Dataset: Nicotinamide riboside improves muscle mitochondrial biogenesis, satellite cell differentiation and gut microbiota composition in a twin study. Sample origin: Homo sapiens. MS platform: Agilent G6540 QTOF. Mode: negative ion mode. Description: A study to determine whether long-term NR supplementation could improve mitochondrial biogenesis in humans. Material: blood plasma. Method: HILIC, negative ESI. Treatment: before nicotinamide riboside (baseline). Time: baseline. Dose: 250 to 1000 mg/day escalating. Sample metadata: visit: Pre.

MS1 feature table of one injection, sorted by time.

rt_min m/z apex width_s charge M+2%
3.09 604.993 7.4e2 7 - -
3.10 392.988 1.0e3 4 - -
3.10 368.992 1.0e3 5 - -
3.10 544.996 8.9e2 8 - -
3.10 742.999 8.6e2 10 - -
3.10 528.999 8.3e2 10 - -
3.10 354.987 7.9e2 15 - -
3.10 338.990 7.9e2 8 - -
3.10 384.990 7.9e2 6 - -
3.10 598.993 7.7e2 10 - -
3.10 370.997 7.7e2 28 - -
3.10 785.000 7.6e2 9 - -
3.10 580.989 7.4e2 6 - -
3.11 318.985 9.8e2 6 - -
3.11 472.999 9.5e2 6 - -
3.11 470.997 9.4e2 8 - -
3.11 437.002 8.9e2 4 - -
3.11 259.000 8.8e2 18 - -
3.11 468.995 8.8e2 15 - -
3.11 482.999 8.2e2 3 - -
3.11 620.992 7.8e2 12 - -
3.11 710.999 7.7e2 7 - -
3.12 318.990 9.7e2 10 - -
3.12 534.995 8.3e2 6 - -
3.12 423.004 8.1e2 4 - -
3.12 479.004 8.1e2 4 - -
3.12 465.000 7.8e2 5 - -
3.12 360.996 7.5e2 4 - -
3.13 250.995 9.2e2 7 - -
3.13 547.000 9.2e2 9 - -
3.13 444.995 8.7e2 7 - -
3.13 316.989 8.4e2 7 - -
3.13 771.011 8.3e2 10 - -
3.13 450.989 7.7e2 5 - -
3.14 540.993 8.8e2 3 - -
3.16 196.947 9.9e2 2 - -
3.17 382.844 9.7e2 6 - -
3.17 382.993 9.0e2 6 - -
3.18 1220.461 9.2e2 4 - -
3.18 1304.417 9.0e2 4 1 95
3.19 1222.455 1.1e3 5 1 40
3.19 1390.385 9.0e2 4 1 54
3.20 550.765 1.0e3 6 - -
3.21 466.803 9.3e2 5 - -
3.25 576.996 7.4e2 6 - -
3.26 450.991 7.8e2 3 - -
3.26 346.992 7.7e2 6 - -
3.27 134.865 1.2e3 2 - -
3.27 434.992 8.8e2 7 - -
3.27 420.997 7.5e2 2 - -
3.28 1000.082 8.4e2 3 - -
3.29 258.765 1.0e3 3 - -
3.33 330.701 7.4e2 18 - -
3.35 334.693 1.0e3 17 - -
3.36 391.001 9.9e2 2 - -
3.36 740.999 9.0e2 7 - -
3.36 708.350 8.3e2 10 - -
3.37 755.006 1.1e3 16 - -
3.37 210.930 8.4e2 4 - -
3.37 484.556 8.0e2 14 - -
3.37 184.832 8.0e2 12 - -
3.37 428.994 7.9e2 26 - -
3.38 112.896 1.1e3 18 - -
3.38 606.998 1.1e3 6 - -
3.38 577.008 1.1e3 6 - -
3.38 518.999 1.1e3 11 - -
3.38 400.997 1.1e3 6 - -
3.38 346.995 1.1e3 26 - -
3.38 450.994 1.1e3 12 - -
3.38 515.002 1.1e3 6 - -
3.38 418.994 1.1e3 38 - -
3.38 382.997 1.0e3 7 - -
3.38 556.491 9.9e2 13 2 -
3.38 706.352 9.5e2 14 - -
3.38 406.994 9.3e2 7 - -
3.38 404.999 9.2e2 3 - -
3.38 372.997 9.1e2 8 - -
3.38 635.007 9.0e2 10 - -
3.38 705.001 8.9e2 17 - -
3.38 695.007 8.6e2 9 - -
3.38 354.985 8.3e2 7 - -
3.38 406.630 8.1e2 9 - -
3.38 747.002 7.9e2 28 - -
3.38 693.004 7.9e2 19 - -
3.38 728.997 7.8e2 4 - -
3.39 474.994 1.2e3 8 - -
3.39 630.996 1.2e3 38 - -
3.39 654.998 1.1e3 31 - -
3.39 452.992 1.1e3 6 - -
3.39 462.996 1.1e3 26 - -
3.39 500.991 1.0e3 8 - -
3.39 549.000 1.0e3 27 - -
3.39 516.998 1.0e3 12 - -
3.39 280.989 9.9e2 8 - -
3.39 593.001 9.8e2 6 - -
3.39 581.000 9.4e2 21 - -
3.39 430.996 9.2e2 12 - -
3.39 538.993 9.0e2 6 - -
3.39 719.001 9.0e2 31 - -
3.39 528.994 8.9e2 5 - -
3.39 627.007 8.8e2 5 - -
3.39 677.004 8.6e2 9 - -
3.39 726.997 8.6e2 5 - -
3.39 807.002 8.5e2 26 - -
3.39 480.563 8.3e2 14 - -
3.39 266.990 8.2e2 10 - -
3.39 849.005 8.2e2 6 - -
3.39 714.996 8.1e2 4 - -
3.39 402.995 8.0e2 8 - -
3.39 768.998 7.8e2 7 - -
3.39 204.992 7.7e2 10 - -
3.39 873.008 7.7e2 21 - -
3.39 811.004 7.7e2 23 - -
3.39 741.010 7.5e2 7 - -
3.39 282.997 7.4e2 7 - -
3.40 644.995 1.2e3 6 - -
3.40 511.000 1.2e3 10 - -
3.40 544.994 1.2e3 9 - -
3.40 550.999 1.1e3 9 - -
3.40 312.991 1.1e3 6 - -
3.40 378.999 1.1e3 7 - -
3.40 582.999 1.0e3 9 - -
3.40 508.994 9.7e2 18 - -
3.40 663.010 9.6e2 4 - -
3.40 602.998 9.5e2 7 - -
3.40 468.998 9.2e2 9 - -
3.40 673.001 9.1e2 7 - -
3.40 366.999 9.0e2 23 - -
3.40 494.990 8.6e2 7 - -
3.40 799.005 8.5e2 25 - -
3.40 399.003 8.5e2 6 - -
3.40 256.767 8.3e2 13 - -
3.40 781.000 8.1e2 7 - -
3.40 1008.072 7.8e2 12 - -
3.40 370.994 7.7e2 7 - -
3.40 956.995 7.6e2 25 - -
3.40 745.006 7.5e2 16 - -
3.41 497.005 1.1e3 7 - -
3.41 637.001 1.0e3 27 - -
3.41 478.993 1.0e3 11 - -
3.41 614.999 9.9e2 15 - -
3.41 480.998 9.7e2 9 - -
3.41 284.999 9.5e2 15 - -
3.41 596.996 9.5e2 12 - -
3.41 661.001 9.1e2 5 - -
3.41 492.997 8.9e2 14 - -
3.41 250.995 8.8e2 7 - -
3.41 649.003 8.8e2 20 - -
3.41 292.991 8.7e2 9 - -
3.41 712.998 8.5e2 5 - -
3.41 765.002 8.4e2 9 - -
3.41 669.007 8.1e2 4 - -
3.41 731.002 7.9e2 24 - -
3.41 709.009 7.7e2 7 - -
3.41 791.007 7.5e2 5 - -
3.42 540.994 1.1e3 27 - -
3.42 438.996 1.0e3 32 - -
3.42 616.999 9.9e2 25 1 -
3.42 587.003 9.4e2 21 - -
3.42 901.005 9.3e2 9 - -
3.42 482.559 9.3e2 17 - -
3.42 656.994 9.1e2 14 - -
3.42 507.004 9.0e2 9 - -
3.42 296.999 9.0e2 7 - -
3.42 630.423 8.4e2 15 - -
3.42 685.000 8.3e2 10 - -
3.42 666.999 8.2e2 17 - -
3.42 703.006 7.6e2 20 - -
3.43 423.000 1.2e3 25 - -
3.43 522.997 1.1e3 13 - -
3.43 441.000 1.0e3 3 - -
3.43 420.999 1.0e3 5 - -
3.43 449.004 1.0e3 4 - -
3.43 412.995 1.0e3 6 - -
3.43 368.990 1.0e3 17 - -
3.43 621.001 9.0e2 24 - -
3.43 555.006 8.7e2 10 - -
3.43 564.995 8.7e2 12 - -
3.43 252.991 8.7e2 12 - -
3.43 510.993 8.5e2 6 - -
3.43 595.005 8.4e2 7 - -
3.43 715.004 8.3e2 10 - -
3.43 925.012 8.1e2 16 - -
3.43 704.355 8.1e2 12 - -
3.43 454.994 7.7e2 6 - -
3.43 773.005 7.7e2 21 - -
3.43 328.986 7.5e2 9 - -
3.43 875.008 7.4e2 34 - -
3.44 476.994 1.1e3 9 - -
3.44 384.995 1.0e3 15 - -
3.44 552.998 8.8e2 17 - -
3.44 683.000 8.6e2 13 - -
3.44 665.001 7.8e2 9 - -
3.44 701.006 7.6e2 7 - -
3.44 729.011 7.5e2 7 - -
3.44 659.015 7.4e2 8 - -
3.45 376.992 1.1e3 6 - -
3.45 452.996 1.1e3 8 - -
3.45 502.998 1.0e3 19 - -
3.45 262.994 1.0e3 7 - -
